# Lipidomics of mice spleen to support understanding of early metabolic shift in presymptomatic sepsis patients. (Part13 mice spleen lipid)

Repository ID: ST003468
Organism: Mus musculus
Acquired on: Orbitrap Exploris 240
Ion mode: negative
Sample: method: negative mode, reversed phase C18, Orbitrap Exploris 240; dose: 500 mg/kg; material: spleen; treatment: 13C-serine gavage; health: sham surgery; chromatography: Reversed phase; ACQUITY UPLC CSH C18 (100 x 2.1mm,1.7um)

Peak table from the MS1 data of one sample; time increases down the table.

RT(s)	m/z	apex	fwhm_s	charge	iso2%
381	964.075	2.4e5	6	1	-
381	853.133	1.8e5	6	-	-
381	1028.049	1.7e5	7	-	-
381	931.148	1.6e5	5	1	-
381	843.541	1.5e5	5	-	-
381	956.518	1.3e5	5	-	-
381	897.154	1.3e5	3	-	-
382	1009.126	1.9e5	8	1	73
383	493.242	2.3e5	18	1	-
383	299.002	2.2e5	16	-	-
383	784.512	1.5e5	8	-	-
383	1007.149	1.4e5	7	1	-
383	937.123	1.1e5	6	-	-
383	492.109	1.1e5	9	-	-
383	313.968	9.9e4	9	-	-
384	207.837	4.9e5	10	-	-
384	205.840	4.4e5	12	-	-
384	221.025	2.8e5	18	-	-
384	341.049	2.5e5	17	-	-
384	217.866	2.2e5	14	-	-
384	225.897	2.1e5	10	-	-
384	239.949	2.0e5	12	-	-
384	229.921	1.9e5	11	-	-
384	209.834	1.7e5	13	-	-
384	231.917	1.6e5	7	-	-
384	502.138	1.5e5	14	-	-
384	303.939	1.5e5	7	-	-
384	712.492	1.3e5	7	1	-
384	219.892	1.1e5	9	-	-
385	263.889	1.3e5	14	-	-
386	221.889	1.1e5	7	-	-
387	221.842	4.5e5	13	-	-
387	257.819	1.9e5	15	-	-
387	261.892	1.9e5	11	-	-
387	255.822	1.8e5	14	-	-
387	219.845	7.0e5	12	-	-
387	780.041	1.1e5	4	1	-
389	869.554	7.2e5	7	-	-
389	841.520	1.4e5	3	-	-
390	863.162	2.7e5	3	1	-
